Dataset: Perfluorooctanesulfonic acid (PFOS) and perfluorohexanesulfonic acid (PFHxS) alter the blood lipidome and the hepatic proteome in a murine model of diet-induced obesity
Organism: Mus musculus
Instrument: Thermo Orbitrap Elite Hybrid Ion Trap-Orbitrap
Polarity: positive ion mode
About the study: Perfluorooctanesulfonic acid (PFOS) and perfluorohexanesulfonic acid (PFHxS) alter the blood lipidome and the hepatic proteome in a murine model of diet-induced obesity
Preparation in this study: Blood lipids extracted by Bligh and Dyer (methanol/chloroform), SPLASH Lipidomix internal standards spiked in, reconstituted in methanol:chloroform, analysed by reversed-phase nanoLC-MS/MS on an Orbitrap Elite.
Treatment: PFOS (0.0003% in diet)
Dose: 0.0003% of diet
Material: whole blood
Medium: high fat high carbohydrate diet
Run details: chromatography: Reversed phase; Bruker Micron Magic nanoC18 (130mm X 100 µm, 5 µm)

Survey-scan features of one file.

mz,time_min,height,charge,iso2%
779.209,1.61,1.4e6,1,-
843.169,1.61,1.3e6,1,-
537.340,1.61,1.2e6,-,-
493.314,1.61,1.1e6,-,-
911.214,1.61,1.1e6,1,-
753.174,1.61,1.0e6,-,-
735.572,1.61,9.9e5,-,-
859.164,1.61,9.4e5,1,52
581.366,1.61,8.3e5,-,-
1062.227,1.61,8.3e5,1,54
1091.276,1.61,7.2e5,1,75
697.361,1.61,6.6e5,-,-
503.121,1.61,6.6e5,-,-
943.240,1.61,5.8e5,1,-
405.261,1.61,5.6e5,-,-
968.246,1.61,5.5e5,-,-
638.093,1.61,4.8e5,-,-
604.157,1.61,4.2e5,-,-
499.128,1.65,4.9e7,1,17
781.187,1.65,2.8e7,1,44
1077.261,1.65,1.6e7,1,88
929.224,1.65,1.1e7,1,66
1003.243,1.65,9.4e6,1,73
913.193,1.65,7.1e6,1,57
647.165,1.65,5.6e6,1,29
1151.280,1.65,5.2e6,1,94
834.219,1.65,4.2e6,1,54
1005.219,1.65,3.1e6,1,92
1133.269,1.65,2.9e6,1,96
721.184,1.65,2.4e6,1,39
439.125,1.65,1.9e6,-,-
987.211,1.65,1.5e6,1,68
786.600,1.65,1.5e6,-,-
513.144,1.65,1.4e6,1,-
615.139,1.65,1.2e6,1,-
906.258,1.65,1.2e6,-,-
985.232,1.65,1.1e6,1,48
609.309,1.65,1.1e6,-,-
449.287,1.65,9.3e5,-,-
677.176,1.65,7.8e5,1,-
1230.297,1.65,7.0e5,-,-
691.173,1.65,6.9e5,-,-
698.163,1.65,5.5e5,2,-
395.062,1.65,5.4e5,-,-
661.655,1.65,5.3e5,2,-
751.194,1.65,5.3e5,-,-
774.252,1.65,5.1e5,-,-
1137.246,1.65,5.0e5,1,-
801.160,1.65,4.5e5,-,-
693.170,1.65,4.3e5,-,-
589.312,1.65,4.1e5,-,-
633.150,1.69,6.8e7,1,-
707.168,1.69,3.8e7,1,34
855.205,1.69,2.5e7,1,51
636.147,1.69,6.9e6,1,10
575.126,1.69,6.2e6,1,-
782.568,1.69,2.8e6,1,-
667.176,1.69,1.9e6,1,37
795.203,1.69,1.1e6,1,57
545.079,1.69,1.1e6,-,-
653.335,1.69,8.8e5,-,-
1001.263,1.69,6.9e5,1,-
569.314,1.69,6.4e5,-,-
589.142,1.69,6.2e5,-,-
725.143,1.69,6.1e5,-,-
804.551,1.69,5.8e5,-,-
506.086,1.69,5.8e5,-,-
1017.257,1.69,4.8e5,-,-
903.190,1.69,4.6e5,-,-
741.387,1.69,4.5e5,-,-
587.162,1.69,4.5e5,-,-
755.171,1.69,4.3e5,-,-
535.134,1.69,3.6e5,-,-
933.182,1.69,3.5e5,-,-
703.213,1.75,4.2e6,-,-
593.157,1.75,3.1e6,1,29
705.211,1.75,1.3e6,-,-
543.100,1.75,9.0e5,-,-
699.163,1.75,6.0e5,2,-
385.117,1.75,5.8e5,-,-
387.193,1.75,4.2e5,-,-
559.132,1.80,6.3e8,1,37
355.070,1.80,8.5e7,1,15
554.177,1.80,4.4e7,1,23
373.098,1.80,2.3e7,-,-
563.124,1.80,1.4e7,1,5
537.150,1.80,7.2e6,1,21
376.259,1.80,5.6e6,1,-
374.097,1.80,2.7e6,-,-
358.066,1.80,1.7e6,-,-
543.158,1.80,1.3e6,-,-
375.095,1.80,1.2e6,-,-
544.107,1.80,1.1e6,-,-
832.240,1.80,6.7e5,-,-
565.070,1.80,6.6e5,-,-
515.123,1.80,6.5e5,-,-
359.064,1.80,6.4e5,-,-
581.113,1.80,5.3e5,-,-
523.132,1.80,4.6e5,-,-
798.201,1.80,3.4e5,-,-
